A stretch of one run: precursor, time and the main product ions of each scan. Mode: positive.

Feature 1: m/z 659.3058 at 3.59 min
89.0604 5
120.0796 3
133.0835 4
177.1110 4
180.1021 3
217.0707 14
263.1025 3
301.1542 6
303.1346 3
303.1714 4
341.1471 100
342.1483 17
343.1586 3
447.1750 3
656.3691 3
657.3204 9
657.3691 36
659.3077 9

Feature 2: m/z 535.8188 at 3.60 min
89.0592 91
133.0851 89
144.0753 14
149.0227 24
166.0887 16
177.1114 47
188.1015 20
193.0486 100
194.0538 12
221.1378 22
232.1288 18
254.1424 15
519.2430 26
524.8287 24
525.3317 17
527.3082 59
527.8070 33
535.8179 47

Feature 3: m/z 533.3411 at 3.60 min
89.0586 60
133.0853 73
144.0762 13
149.0227 24
166.0899 15
177.1110 46
188.1037 14
193.0497 100
221.1378 23
232.1300 19
516.3170 12
519.2429 34
524.8272 34
525.3309 26
527.3063 43
527.8086 21
531.3782 30
533.3431 17

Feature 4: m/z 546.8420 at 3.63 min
87.0421 9
89.0590 88
133.0852 100
144.0755 9
155.0982 12
166.0903 14
177.1112 54
188.1031 14
199.1256 11
210.1174 9
221.1382 30
232.1313 11
243.1496 17
265.1654 13
309.1893 8
538.3303 9
545.2859 12
546.8415 9

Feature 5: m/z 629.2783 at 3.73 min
133.0842 1
193.0465 3
194.0542 1
195.0565 1
463.2502 1
464.2570 1
609.2961 2
625.8721 1
626.3495 38
626.8520 21
627.2441 1
627.3541 9
629.2787 100

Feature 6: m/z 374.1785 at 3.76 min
143.0720 3
182.0949 12
183.0962 3
199.1224 45
200.1254 9
223.0859 5
225.1010 14
243.1122 16
251.0810 19
252.0857 3
269.0911 6
287.1018 50
288.1061 9
311.1382 5
313.1179 6
331.1284 100
332.1322 22
374.1781 34

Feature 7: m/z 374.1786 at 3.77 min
182.0951 10
195.0903 3
199.1224 48
200.1254 6
223.0861 5
225.1023 12
226.0879 4
243.1120 17
251.0805 18
252.0846 3
269.0915 6
287.1018 47
288.1052 9
311.1383 6
313.1179 6
331.1281 100
332.1316 19
374.1782 38

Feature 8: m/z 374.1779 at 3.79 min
182.0956 12
199.1218 44
200.1254 7
223.0867 6
225.1018 13
226.0882 3
243.1114 24
244.1153 3
251.0798 17
252.0857 4
269.0914 6
287.1017 57
288.1048 12
311.1388 4
313.1161 5
331.1282 100
332.1311 23
374.1787 28

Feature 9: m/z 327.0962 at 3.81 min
124.0771 6
126.0108 4
155.0609 4
168.0811 10
171.0801 4
178.0659 6
195.0912 18
196.0762 20
206.0833 4
208.0612 12
223.0872 27
241.0972 8
244.0366 5
249.0577 4
251.0805 100
252.0836 12
291.1143 7
327.0930 16

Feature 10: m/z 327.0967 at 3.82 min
126.0915 7
133.0869 7
178.0611 6
195.0896 27
196.0635 8
196.0906 7
217.0939 7
223.0870 38
241.0951 9
242.0980 7
251.0810 100
252.0877 18
253.0957 9
298.9747 8
308.1892 6
325.1661 7
325.2234 9
327.0928 28

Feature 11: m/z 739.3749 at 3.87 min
89.0587 13
133.0836 18
149.0210 10
177.1111 22
193.0503 100
194.0545 12
221.1384 15
321.1096 10
426.1978 16
437.2358 90
488.2000 14
489.2095 14
736.3597 73
736.4167 91
736.9181 63
737.3605 67
737.4150 24
739.3705 48

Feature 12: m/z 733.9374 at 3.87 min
89.0589 45
133.0849 29
166.0889 13
177.1118 18
193.0495 30
257.1302 14
301.1164 20
303.1360 17
343.1655 15
415.2535 20
437.2351 29
722.9519 17
725.4212 27
731.3180 12
731.4636 61
731.9629 20
732.3710 13
733.9376 100

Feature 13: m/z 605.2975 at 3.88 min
89.0575 22
124.0742 10
133.0836 16
177.1131 11
180.1004 68
257.1298 27
258.1343 10
285.1242 15
301.1567 15
303.1325 37
303.1681 10
304.1391 10
315.1317 54
464.2130 10
482.2373 14
591.3634 19
603.2909 12
605.2957 100

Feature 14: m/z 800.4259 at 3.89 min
89.0573 10
124.0755 5
133.0638 9
133.0843 20
149.0234 24
175.1107 4
193.0488 100
194.0512 11
237.0743 7
255.1239 7
301.1143 6
301.1505 4
481.2588 5
503.3192 5
569.2976 4
783.4050 7
798.4111 5
800.4282 67

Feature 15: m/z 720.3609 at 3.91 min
133.0851 3
191.0806 3
263.1402 4
343.1634 23
344.1670 4
410.2088 4
428.2188 4
429.2254 7
466.2323 4
467.2444 3
472.2106 12
473.2130 9
577.2623 7
591.3203 6
676.3702 6
677.3726 3
718.3418 11
720.3616 100

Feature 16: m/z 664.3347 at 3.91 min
89.0583 6
148.0769 4
166.0857 3
180.1005 8
191.0816 4
273.1584 4
303.1703 6
343.1633 6
371.1805 4
372.1934 11
373.1956 5
416.1823 29
417.1880 11
418.1898 4
540.2613 6
662.3168 4
662.3511 4
664.3350 100

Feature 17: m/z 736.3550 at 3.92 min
89.0594 12
166.0819 8
180.1014 10
231.1093 12
273.1609 7
303.0978 9
321.1078 9
343.1631 8
408.1948 13
426.1979 12
437.2354 10
488.2053 15
489.2119 12
549.2781 7
612.2762 6
720.3679 12
734.3445 6
736.3570 100

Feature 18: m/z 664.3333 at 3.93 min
133.0839 4
164.0684 6
166.0851 6
180.1019 7
205.0950 7
299.1356 4
341.1497 4
343.1596 12
357.1679 6
359.1628 4
371.1790 4
372.1908 12
373.1992 7
416.1806 28
417.1903 8
418.1856 4
540.2609 7
664.3346 100

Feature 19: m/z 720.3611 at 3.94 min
191.0787 2
325.1536 2
343.1659 30
344.1728 4
410.2051 3
428.2220 6
429.2216 6
466.2336 4
472.2071 16
473.2127 10
577.2680 5
578.2683 2
591.3165 3
596.2802 2
676.3723 5
677.3775 3
718.3407 6
720.3604 100

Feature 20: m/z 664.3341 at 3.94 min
89.0588 7
133.0854 9
180.1021 12
191.0802 6
205.0975 8
221.0934 6
273.1565 6
303.1652 6
343.1668 12
344.1672 9
357.1687 6
358.0588 6
372.1989 8
416.1831 21
417.1837 16
425.2544 7
495.2660 8
664.3355 100

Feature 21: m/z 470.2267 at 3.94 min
86.0938 3
116.0711 5
133.0852 4
164.0652 4
180.0983 9
279.1740 3
299.1333 4
301.1476 4
317.1523 5
327.1333 6
345.1443 100
346.1446 20
347.1041 25
348.1048 6
467.7163 4
468.2150 5
468.3218 4
470.2292 29

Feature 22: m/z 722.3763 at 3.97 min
150.0912 5
343.1656 70
344.1707 22
345.1776 9
428.2202 15
429.2219 16
467.2401 7
472.2081 20
473.2098 19
577.2607 7
591.3137 13
592.3220 8
593.3349 7
594.3448 6
598.3121 6
676.3714 9
720.3613 100
722.3741 87

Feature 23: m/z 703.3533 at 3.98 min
243.1133 9
337.1802 9
343.1615 19
381.1794 35
382.1854 9
393.1800 8
408.1938 17
409.1977 27
410.2051 64
411.2115 32
533.2780 14
534.2793 21
591.3214 20
658.3596 100
659.3634 31
660.3718 13
701.3928 13
703.3548 53

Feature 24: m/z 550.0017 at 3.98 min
80.0541 11
89.0593 100
102.0668 20
124.0812 38
132.0681 10
133.0851 93
134.0903 13
146.0939 13
155.0973 19
168.1089 14
175.0941 12
177.1115 70
199.1253 22
221.1362 35
232.1299 12
547.3235 17
548.3268 10
548.3605 9

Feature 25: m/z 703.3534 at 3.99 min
243.1133 11
337.1774 10
343.1650 19
381.1826 38
382.1858 12
393.1825 13
408.1894 32
409.1988 33
410.2071 89
411.2123 42
412.2169 14
533.2769 14
534.2808 27
658.3564 100
659.3624 45
660.3724 16
701.4040 16
703.3480 65

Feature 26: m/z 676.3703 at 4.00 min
89.0576 7
201.1234 6
229.1210 7
283.1454 7
297.1625 4
303.1339 4
325.1558 5
343.1678 16
428.2200 23
429.2231 23
430.2251 15
463.1739 6
550.2351 5
560.3154 5
673.3057 26
673.8356 4
674.3080 7
676.3688 100

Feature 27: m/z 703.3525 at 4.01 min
166.0866 11
243.1106 12
343.1656 20
350.1850 10
381.1823 43
393.1838 11
408.1864 11
409.1961 23
410.2082 93
411.2135 42
412.2159 17
533.2767 19
534.2857 37
658.3621 100
659.3658 43
660.3644 14
701.3932 21
703.3542 51

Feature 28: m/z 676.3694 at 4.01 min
89.0574 7
133.0859 8
166.0846 5
177.1108 5
192.0996 9
257.1311 5
263.1350 5
301.1556 5
343.1635 12
428.2168 35
429.2236 31
430.2303 9
552.2944 9
655.2865 5
673.3188 15
674.3239 8
674.3660 5
676.3713 100

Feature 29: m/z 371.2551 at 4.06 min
133.0802 27
135.0540 14
163.1098 13
166.0825 14
198.1471 13
211.1490 17
236.0630 14
245.1410 17
253.0910 14
255.0841 13
255.1100 17
271.1063 14
287.0995 29
294.1487 19
312.0846 22
335.2363 18
339.1231 22
353.2457 100

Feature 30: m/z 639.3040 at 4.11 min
124.0747 11
133.0862 14
177.1112 11
273.1573 7
285.1283 9
301.1550 59
302.1581 14
303.1397 11
303.1765 8
328.1425 12
329.1480 9
429.1660 40
430.1628 13
431.1793 21
516.2333 15
636.2997 29
637.2977 20
639.3011 100

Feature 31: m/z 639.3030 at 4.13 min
124.0764 4
180.1029 4
206.0814 4
229.1359 5
285.1205 4
301.1540 51
302.1582 14
303.1669 5
328.1402 9
329.1486 10
330.1522 4
429.1656 36
431.1789 21
432.1801 5
516.2352 7
636.3032 8
637.3010 9
639.3032 100

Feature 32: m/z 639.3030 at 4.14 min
89.0584 4
180.1010 5
208.0956 4
275.1378 3
301.1532 44
302.1550 11
303.1682 6
328.1441 6
329.1480 7
401.1701 4
429.1652 37
430.1683 8
431.1815 16
432.1842 6
516.2339 7
636.3018 6
637.2853 5
639.3019 100

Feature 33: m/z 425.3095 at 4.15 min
86.0981 14
117.0901 100
124.0768 11
126.0894 14
166.0913 10
175.1346 33
245.0942 10
246.1649 10
275.0966 12
291.2121 10
299.1443 12
302.1354 10
310.0514 12
355.2663 12
360.1964 9
406.2758 17
423.2064 18
425.3073 57

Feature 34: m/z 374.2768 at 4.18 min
121.0999 4
131.0839 4
145.0994 6
147.1165 5
157.1005 4
159.1153 8
161.1311 4
171.1151 4
185.1326 7
199.1462 7
213.1649 8
245.1519 5
247.1682 4
261.1881 4
337.2552 6
355.2632 100
356.2661 29
374.2760 9

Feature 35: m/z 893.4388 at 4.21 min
205.0978 36
233.0921 14
295.1418 11
348.1178 26
355.2657 19
417.2192 10
433.2084 11
461.2035 21
472.2206 12
518.2272 59
519.2310 27
637.2985 25
654.7920 11
665.2955 49
666.2990 10
778.3876 25
779.3805 18
893.4479 100

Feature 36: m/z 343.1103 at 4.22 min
89.0543 3
168.0810 5
195.0919 3
196.0722 5
205.0752 3
211.0866 3
222.0773 3
237.0480 3
238.0338 3
255.0573 12
282.0434 3
283.0536 100
284.0571 15
285.0585 5
301.0630 10
327.1685 3
327.2026 8
341.2645 3

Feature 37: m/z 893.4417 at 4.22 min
136.0775 16
201.1238 14
205.0947 40
233.0970 12
348.1183 30
373.2741 11
433.1996 15
461.2038 18
477.1976 12
490.2262 22
518.2230 66
519.2258 23
520.2364 13
637.3023 25
665.2852 22
666.2993 31
778.3713 31
893.4396 100

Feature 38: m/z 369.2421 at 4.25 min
81.0684 16
89.0622 11
142.0792 11
159.0699 10
193.1144 11
197.1330 13
215.1011 14
229.1552 18
229.1877 11
243.1466 11
305.2351 11
313.2160 14
323.2371 25
333.2263 13
351.2345 28
352.2324 15
353.2518 11
369.2396 100

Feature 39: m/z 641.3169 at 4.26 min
133.0836 15
180.1010 100
216.1035 28
262.1049 13
280.1207 18
301.1562 61
302.1591 23
303.1692 56
308.1117 51
328.1383 23
329.1472 24
398.2079 18
429.1650 66
430.1732 22
516.2376 46
517.2369 16
639.3036 72
641.3216 53

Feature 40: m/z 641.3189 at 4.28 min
133.0841 26
180.1005 46
216.1006 19
301.1548 48
302.1558 25
303.1706 48
304.1724 23
308.1103 34
328.1430 22
329.1494 23
398.2042 28
401.1720 19
429.1686 100
430.1664 21
431.1825 32
516.2339 46
639.3021 60
641.3140 100

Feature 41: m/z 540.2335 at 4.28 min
170.0619 11
187.0854 64
188.0827 13
196.0602 9
254.0789 28
257.1273 9
269.0898 14
269.1268 8
298.1091 8
303.1338 17
315.1355 10
400.1297 40
418.1411 33
436.1479 19
462.1675 14
478.2033 10
480.1770 22
540.2357 100

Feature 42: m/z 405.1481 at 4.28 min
131.0847 16
147.1153 17
203.1064 18
207.1163 16
211.1499 22
243.1362 28
305.2282 27
323.2360 73
327.1701 15
333.2190 37
351.2316 91
352.2340 26
363.1716 17
369.2431 93
370.2531 17
387.2538 100
388.2530 17
405.1468 99

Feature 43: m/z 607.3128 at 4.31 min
148.0761 27
166.0856 87
168.1015 19
180.1013 32
273.1604 14
291.1701 100
292.1724 20
293.1857 14
301.1542 17
303.1700 48
304.1720 15
305.1476 15
480.2138 12
482.2268 12
587.2929 9
589.2979 9
605.3086 13
607.3140 60

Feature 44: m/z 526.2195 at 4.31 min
89.0588 17
124.0782 9
177.1099 16
187.0891 11
254.0803 30
269.0916 23
312.0885 19
315.1400 11
327.1013 17
374.1486 45
376.1519 11
392.1623 17
398.2098 14
450.1654 42
451.1659 16
523.3461 27
524.3364 38
526.2230 100

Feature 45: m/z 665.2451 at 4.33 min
133.0849 18
188.0714 35
205.0967 21
233.0885 32
243.1123 20
315.0936 40
315.1331 82
317.1501 39
333.1077 100
421.2296 18
443.1400 23
461.1577 27
511.1942 18
529.2063 74
530.2101 29
533.2377 27
662.3223 21
663.3117 39

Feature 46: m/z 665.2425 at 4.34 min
188.0677 76
205.0967 43
233.0913 56
315.0938 91
315.1301 68
316.1354 64
317.1124 30
317.1477 48
333.1048 100
335.1223 32
443.1501 30
511.1996 33
529.2003 94
530.2102 64
531.2294 52
629.2233 32
647.2325 30
665.2434 30

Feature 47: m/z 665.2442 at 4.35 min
188.0697 32
207.1116 18
233.0866 25
315.0964 63
315.1315 100
316.1346 22
317.1057 17
317.1480 44
318.1523 17
333.1095 76
334.1116 24
443.1402 21
511.1974 32
512.2003 17
529.2042 81
530.2123 39
531.2209 18
663.3198 22

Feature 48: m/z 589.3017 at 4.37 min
299.1375 21
318.1597 7
333.1815 25
343.1652 15
344.1683 7
346.1916 40
348.2042 18
392.1923 9
406.2139 18
421.2397 14
462.2025 7
464.2165 52
465.2251 47
466.2305 26
467.2339 10
488.3926 12
587.2881 17
589.3046 100

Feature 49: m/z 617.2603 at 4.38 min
245.9366 73
247.9312 46
255.1138 64
269.9357 46
287.9475 33
289.9433 44
299.1400 41
301.1171 39
331.9532 50
351.9580 42
393.9727 34
413.9774 38
455.9862 55
475.9932 52
477.9869 33
540.0040 70
558.0102 32
617.2646 100

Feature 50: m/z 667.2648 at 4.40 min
187.0839 30
205.0984 30
233.0911 39
234.0972 29
315.0964 51
315.1322 67
317.1131 51
317.1490 53
333.1082 100
335.1235 45
443.1453 24
446.1675 27
461.1529 29
463.1737 24
511.1998 46
529.2081 99
530.2176 39
531.2222 90

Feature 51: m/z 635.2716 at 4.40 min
207.1110 30
220.0988 30
285.1209 21
299.1375 34
300.1425 23
301.1163 16
301.1516 63
328.1438 16
329.1447 19
345.1782 19
353.1542 17
369.1459 16
413.1697 18
429.1629 100
430.1718 33
431.1791 53
633.2496 15
635.2687 30

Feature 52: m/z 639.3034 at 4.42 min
273.1604 3
301.1551 34
302.1599 7
328.1423 6
329.1497 8
353.1495 4
355.1637 3
371.1581 3
401.1695 3
413.1716 4
429.1656 29
430.1695 8
431.1801 20
432.1880 4
516.2347 14
517.2386 4
637.2964 4
639.3041 100

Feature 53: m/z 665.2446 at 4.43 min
188.0708 52
205.0937 24
229.0986 28
233.0960 37
315.0977 59
315.1313 75
317.1125 29
317.1541 23
333.1082 29
443.1462 39
461.1532 37
511.1946 40
529.2122 100
530.2142 46
531.2197 38
533.2431 22
647.2370 28
665.2458 23

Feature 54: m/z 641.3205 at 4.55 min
227.1145 14
257.1255 7
273.1579 12
301.1539 100
302.1573 24
303.1401 8
303.1563 9
328.1479 8
413.1662 9
429.1665 45
430.1708 14
431.1806 31
432.1899 11
516.2360 79
517.2388 28
518.2380 9
639.3038 71
641.3167 42

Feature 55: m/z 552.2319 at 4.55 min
395.2236 52
396.2250 12
413.2353 77
414.2419 31
430.2108 19
431.2207 16
431.2525 21
432.2559 15
493.1936 53
511.2015 60
512.2125 12
529.2114 100
530.2161 31
531.2345 17
534.2253 18
547.2169 31
548.2258 13
550.3185 13

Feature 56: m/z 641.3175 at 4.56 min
124.0774 6
257.1320 5
301.1540 100
302.1581 18
303.1268 7
303.1617 7
328.1403 11
329.1445 10
330.1507 7
413.1665 9
429.1677 18
430.1666 5
431.1821 36
432.1849 10
516.2325 81
517.2360 32
639.3046 99
641.3166 50

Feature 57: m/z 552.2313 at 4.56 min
194.1213 8
357.2885 9
395.2263 48
396.2388 9
413.2376 61
414.2372 11
431.2466 9
493.1951 21
495.1961 7
511.2052 41
512.2031 11
529.2131 100
530.2150 31
531.2164 7
534.2238 10
547.2272 16
548.2230 7
549.3529 8

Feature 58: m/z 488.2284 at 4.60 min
121.0998 9
124.0780 11
127.0744 10
166.0816 10
195.1343 13
269.0912 21
303.1718 9
327.0889 13
339.2682 9
343.1273 14
345.1087 11
357.2808 100
358.2888 13
392.3164 17
450.2186 14
467.2123 9
485.3128 10
488.2306 91

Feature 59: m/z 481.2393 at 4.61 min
83.0857 49
89.0613 95
120.0816 59
124.0732 60
180.1003 76
229.1349 74
246.1103 50
263.1870 52
289.1558 49
300.1259 65
336.1369 69
421.1966 60
422.2017 97
422.7070 62
424.3017 51
450.2108 100
460.7255 77
479.3249 62

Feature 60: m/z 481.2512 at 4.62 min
126.0958 67
166.0872 100
225.1016 46
251.0855 41
261.1121 50
269.0933 62
301.1452 44
305.1263 56
315.2345 38
315.6791 40
357.6721 47
421.1916 84
421.7004 46
422.7209 49
450.7197 42
452.7678 39
460.2457 73
463.2990 50

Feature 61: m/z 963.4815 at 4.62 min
247.1670 8
300.1406 15
311.1311 9
317.1479 8
357.2777 59
358.2799 20
392.3140 42
393.3304 15
397.2730 100
398.2753 24
462.2038 11
489.2971 9
490.2848 15
538.2512 11
716.3364 8
959.4466 11
960.4662 8
961.4698 33

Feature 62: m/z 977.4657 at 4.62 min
119.0842 17
123.0848 15
194.0818 17
267.1585 14
269.0897 25
295.1117 18
357.2792 26
391.2021 27
413.2288 22
415.1686 15
424.2054 14
441.2048 15
529.2225 20
552.2297 22
778.3380 17
974.4589 15
975.4514 100
977.4749 73

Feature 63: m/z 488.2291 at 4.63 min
124.0755 7
166.0887 14
167.0903 6
261.1833 6
271.1413 6
334.1232 6
343.1301 9
345.1143 6
357.2812 31
358.2802 8
421.1987 6
422.2032 8
450.2206 7
467.2025 12
467.7099 14
468.2123 7
485.3055 7
488.2296 100

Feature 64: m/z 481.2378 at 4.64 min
126.0863 45
161.1300 35
166.0912 48
173.1295 38
212.0947 39
238.1298 33
253.1054 34
268.0799 33
291.1762 34
296.0750 39
312.1462 38
327.1334 43
412.1934 35
421.1953 100
421.7077 34
422.2158 52
464.2378 45
466.2291 34

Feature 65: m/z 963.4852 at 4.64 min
180.1040 11
238.1104 10
269.0886 10
271.1434 13
297.0941 9
301.1549 12
321.1227 10
357.2785 24
392.3271 13
397.2680 36
459.2555 10
483.2405 17
489.3109 16
587.2844 14
804.3788 14
941.4037 9
961.4772 60
963.4862 100

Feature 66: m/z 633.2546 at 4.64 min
225.1066 4
226.1041 5
227.1162 4
242.1107 4
255.1135 9
271.1402 4
272.1484 3
273.1231 6
283.1026 4
286.1242 4
299.1389 41
300.1411 8
301.1180 13
301.1533 11
327.1346 4
427.1510 8
429.1702 4
633.2537 100

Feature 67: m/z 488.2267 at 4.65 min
116.0704 6
124.0738 11
269.0917 9
269.1337 12
301.1152 7
307.1223 7
343.1339 8
357.2777 9
358.6569 6
420.6952 6
421.2000 16
422.2513 6
450.7259 6
458.2001 10
467.2060 16
467.7082 9
486.3584 7
488.2307 100

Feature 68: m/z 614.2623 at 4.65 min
133.0869 13
148.0746 14
166.0845 13
177.1123 17
190.0846 13
199.1273 12
254.1315 13
255.1120 32
296.1375 22
299.1318 21
301.1160 12
313.1418 13
314.1501 100
316.1633 17
399.3229 13
415.1927 15
611.4102 13
614.2595 38

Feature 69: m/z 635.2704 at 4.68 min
205.0949 9
213.1383 8
243.1501 7
255.1129 13
257.1261 14
271.1083 7
273.1576 8
299.1350 37
300.1420 12
301.1542 100
302.1577 9
304.1353 8
328.1422 10
428.1855 7
429.1667 14
431.1760 11
633.2578 49
635.2712 97

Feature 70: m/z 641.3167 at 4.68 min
209.1370 6
257.1266 11
273.1619 9
301.1536 100
302.1564 32
303.1376 10
328.1371 8
329.1456 6
371.1658 6
429.1654 31
431.1800 32
432.1810 10
516.2335 78
517.2371 29
518.2396 7
638.2900 6
639.3034 24
641.3140 68

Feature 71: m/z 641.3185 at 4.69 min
209.1267 5
227.1144 5
241.1327 5
257.1265 6
273.1572 9
301.1531 87
302.1584 14
328.1378 6
329.1489 10
429.1666 28
430.1681 13
431.1802 34
432.1827 5
516.2357 63
517.2362 26
638.2853 8
639.3048 100
641.3178 68

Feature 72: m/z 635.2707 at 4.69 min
214.1483 7
227.1165 8
241.1320 7
257.1293 11
273.1580 12
299.1384 12
301.1533 100
302.1548 14
328.1424 9
329.1471 6
371.1588 8
413.1700 6
429.1659 26
431.1801 23
446.7200 7
516.2349 6
633.2528 26
635.2719 53

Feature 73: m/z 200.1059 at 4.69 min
82.0250 9
97.0259 9
106.0613 12
106.9907 9
109.0495 19
109.0993 8
128.9516 8
159.9662 6
163.1483 11
165.0978 8
171.1179 6
181.1018 9
185.0779 6
200.1084 100

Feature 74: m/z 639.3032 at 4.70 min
229.1313 7
257.1283 8
273.1581 11
285.1205 5
301.1543 70
302.1580 20
328.1440 9
329.1478 7
413.1715 8
429.1662 31
430.1691 9
431.1814 27
432.1830 7
516.2333 48
517.2406 13
636.2746 13
637.2845 17
639.3026 100

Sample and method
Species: Homo sapiens
Mass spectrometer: maXis impact HD
Study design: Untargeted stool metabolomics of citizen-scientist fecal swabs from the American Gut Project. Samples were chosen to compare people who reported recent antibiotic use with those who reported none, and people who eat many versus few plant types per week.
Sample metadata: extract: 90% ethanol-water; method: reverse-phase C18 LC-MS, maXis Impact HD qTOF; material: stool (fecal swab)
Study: American Gut Phase 1 - Metabolomics
Accession: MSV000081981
